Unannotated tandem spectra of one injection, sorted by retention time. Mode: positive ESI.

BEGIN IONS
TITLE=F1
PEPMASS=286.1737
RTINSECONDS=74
95.062 100
107.062 17
110.036 40
121.074 33
135.055 68
136.014 15
150.080 14
153.040 55
153.065 32
154.025 23
154.075 55
167.080 73
181.097 26
209.094 16
END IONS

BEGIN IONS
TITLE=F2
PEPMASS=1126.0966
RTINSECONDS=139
118.064 4
188.070 100
189.072 19
205.064 3
205.097 68
206.097 11
222.094 4
227.068 4
349.136 3
820.497 3
921.921 4
922.029 15
959.993 3
985.078 3
END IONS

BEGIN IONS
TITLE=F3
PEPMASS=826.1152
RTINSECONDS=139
146.060 7
188.071 68
189.065 4
189.086 2
205.096 39
228.093 3
352.040 4
406.082 3
448.132 3
485.115 3
621.942 4
622.029 100
622.910 3
623.025 10
END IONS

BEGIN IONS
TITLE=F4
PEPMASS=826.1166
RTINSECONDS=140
188.071 48
189.076 8
205.098 25
206.103 4
267.130 2
620.051 3
621.842 2
621.943 4
622.026 100
623.032 10
624.046 3
END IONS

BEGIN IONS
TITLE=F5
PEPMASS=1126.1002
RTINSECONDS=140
188.070 69
189.073 7
190.080 3
205.097 100
206.044 3
206.100 14
207.105 3
889.039 3
922.017 16
923.023 5
941.182 4
END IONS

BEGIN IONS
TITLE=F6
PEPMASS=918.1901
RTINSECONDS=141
136.064 98
137.042 44
144.061 40
205.099 72
227.071 38
227.087 52
232.084 45
348.065 57
348.093 41
444.092 76
573.142 48
656.095 48
713.158 37
767.140 100
END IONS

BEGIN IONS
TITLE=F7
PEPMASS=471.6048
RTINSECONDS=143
97.030 10
119.042 4
129.106 4
135.007 4
136.062 100
137.037 4
137.062 12
152.056 42
153.063 8
215.165 3
250.097 7
330.063 4
348.063 8
462.094 4
END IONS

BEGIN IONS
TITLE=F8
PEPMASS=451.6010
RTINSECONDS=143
95.025 5
97.027 15
98.986 5
112.051 46
113.054 9
136.062 100
137.062 6
152.055 6
193.046 5
218.154 5
275.198 5
329.998 5
330.068 6
348.070 20
END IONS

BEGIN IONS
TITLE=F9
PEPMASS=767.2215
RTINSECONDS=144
112.052 3
148.113 4
245.063 4
252.073 48
252.139 3
253.073 9
323.097 3
384.020 4
384.115 100
385.112 17
418.246 3
459.268 4
602.014 3
622.009 6
END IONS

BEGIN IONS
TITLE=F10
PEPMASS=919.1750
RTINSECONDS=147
136.064 46
152.056 73
162.059 25
261.153 25
348.076 34
374.929 23
384.111 28
387.080 25
639.485 21
647.066 27
768.123 100
770.125 21
END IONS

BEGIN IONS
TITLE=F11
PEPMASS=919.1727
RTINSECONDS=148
97.034 39
113.052 45
136.058 100
137.064 69
152.055 78
249.058 43
330.060 33
379.049 34
386.993 33
428.068 44
444.074 35
819.324 43
824.622 39
919.176 62
END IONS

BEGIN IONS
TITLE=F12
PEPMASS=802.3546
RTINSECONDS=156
86.099 30
213.085 60
243.108 30
326.169 83
327.127 18
454.225 100
455.229 20
459.174 29
460.173 27
477.192 63
568.278 31
669.323 30
785.330 25
802.355 90
END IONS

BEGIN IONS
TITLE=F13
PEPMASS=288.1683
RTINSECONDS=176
115.053 8
129.072 30
142.064 9
154.066 10
156.080 100
157.085 8
166.064 9
167.073 15
168.080 36
169.075 19
182.083 9
183.091 69
184.076 8
184.096 16
END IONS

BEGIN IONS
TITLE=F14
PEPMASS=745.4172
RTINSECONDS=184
135.003 6
147.073 5
225.119 12
253.165 14
254.168 6
284.081 5
334.151 5
481.280 5
599.342 6
617.362 8
677.809 5
698.980 6
727.413 5
745.418 100
END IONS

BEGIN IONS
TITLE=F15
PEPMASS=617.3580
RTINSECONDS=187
86.095 11
115.086 7
211.155 9
225.123 15
243.133 13
253.165 36
254.164 9
358.206 7
371.240 7
399.233 27
400.236 17
470.308 7
471.297 8
617.359 100
END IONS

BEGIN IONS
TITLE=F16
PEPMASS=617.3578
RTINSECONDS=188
86.096 11
112.087 8
225.126 13
243.131 21
253.164 55
254.171 10
382.208 14
399.233 23
417.256 9
470.312 9
498.295 10
540.005 10
599.361 9
617.359 100
END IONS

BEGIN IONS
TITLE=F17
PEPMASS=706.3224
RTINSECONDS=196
84.083 17
102.053 20
106.054 17
129.101 100
169.094 15
195.112 21
209.089 14
213.088 16
217.075 14
226.117 37
240.134 21
244.124 14
316.120 18
375.167 28
END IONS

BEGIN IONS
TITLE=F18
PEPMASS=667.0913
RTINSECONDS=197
129.104 10
143.119 20
171.113 15
187.073 10
217.080 8
227.065 41
245.076 26
258.108 13
288.116 18
316.112 100
317.121 10
369.137 10
387.147 37
388.154 10
END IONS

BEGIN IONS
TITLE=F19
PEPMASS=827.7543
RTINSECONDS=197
84.082 13
102.057 10
106.048 14
129.102 100
130.107 13
183.148 11
187.072 14
198.126 10
213.084 15
217.081 22
226.118 26
240.132 16
244.129 36
355.159 11
END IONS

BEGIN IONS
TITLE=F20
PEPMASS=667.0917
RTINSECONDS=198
129.099 17
143.120 35
171.111 17
187.071 37
189.086 16
215.103 23
227.066 57
245.081 28
258.111 11
288.118 37
316.114 100
317.115 20
387.147 49
622.031 32
END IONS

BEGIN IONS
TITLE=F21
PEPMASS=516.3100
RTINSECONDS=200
86.098 37
112.089 10
115.088 11
173.130 10
175.119 21
197.129 13
225.121 21
253.163 19
257.159 40
271.173 12
399.233 16
417.244 100
418.247 20
516.311 75
END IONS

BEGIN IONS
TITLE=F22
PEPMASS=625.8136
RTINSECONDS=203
129.102 9
133.060 10
147.079 5
201.120 9
211.149 5
277.112 5
284.097 6
383.194 4
430.240 6
498.224 5
513.269 4
622.028 33
623.031 100
624.035 31
END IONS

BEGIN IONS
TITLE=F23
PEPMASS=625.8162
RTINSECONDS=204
86.098 4
120.082 5
186.085 4
209.098 3
241.084 4
284.125 4
333.085 4
385.210 3
430.235 4
512.265 3
513.264 4
622.025 55
623.029 100
624.030 12
END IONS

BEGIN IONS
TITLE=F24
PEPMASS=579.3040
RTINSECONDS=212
129.102 23
215.102 38
226.155 96
227.099 19
244.129 20
272.123 49
325.219 20
330.131 20
375.223 20
387.152 70
458.218 18
472.273 100
473.278 32
525.338 18
END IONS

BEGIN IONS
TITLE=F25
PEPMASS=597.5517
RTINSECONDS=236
120.083 15
129.101 19
171.115 9
176.105 8
177.099 9
181.096 6
221.126 100
222.129 7
226.121 13
226.150 7
227.160 10
249.121 19
277.118 7
331.155 8
END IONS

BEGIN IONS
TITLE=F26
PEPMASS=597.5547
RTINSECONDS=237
120.082 34
129.102 17
171.115 14
181.096 9
195.112 9
221.127 100
222.135 15
226.115 14
226.157 13
249.125 17
277.121 8
331.155 19
332.166 9
574.287 12
END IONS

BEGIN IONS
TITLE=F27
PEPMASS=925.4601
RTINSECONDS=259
84.082 5
129.098 5
136.075 4
167.116 5
187.145 7
215.136 12
229.118 6
260.103 12
284.151 4
333.064 7
644.013 4
922.009 100
922.934 6
923.007 37
END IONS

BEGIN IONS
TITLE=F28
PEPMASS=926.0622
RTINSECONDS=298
84.044 8
121.087 4
226.114 4
239.096 4
337.220 4
372.195 4
523.932 4
637.295 4
668.212 4
716.367 4
720.026 4
922.008 100
923.010 57
924.026 10
END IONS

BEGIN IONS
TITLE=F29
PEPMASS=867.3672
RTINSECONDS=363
129.101 4
136.075 7
161.095 4
215.135 3
217.138 4
243.117 4
245.133 3
311.258 5
312.241 3
437.196 12
453.094 3
453.166 100
454.170 30
455.166 11
END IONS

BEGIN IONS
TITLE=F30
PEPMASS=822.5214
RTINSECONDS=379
104.107 10
146.979 11
184.071 7
267.045 3
337.266 9
359.251 3
483.248 40
484.248 7
485.252 4
522.252 4
542.242 3
542.321 100
543.324 23
544.334 9
END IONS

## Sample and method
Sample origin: Mus musculus
MS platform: maXis 4G
Material: ileum
Extract: methanol-water (7:3)
Treatment: vehicle
Title: Bile acids gavage experiment
Accession: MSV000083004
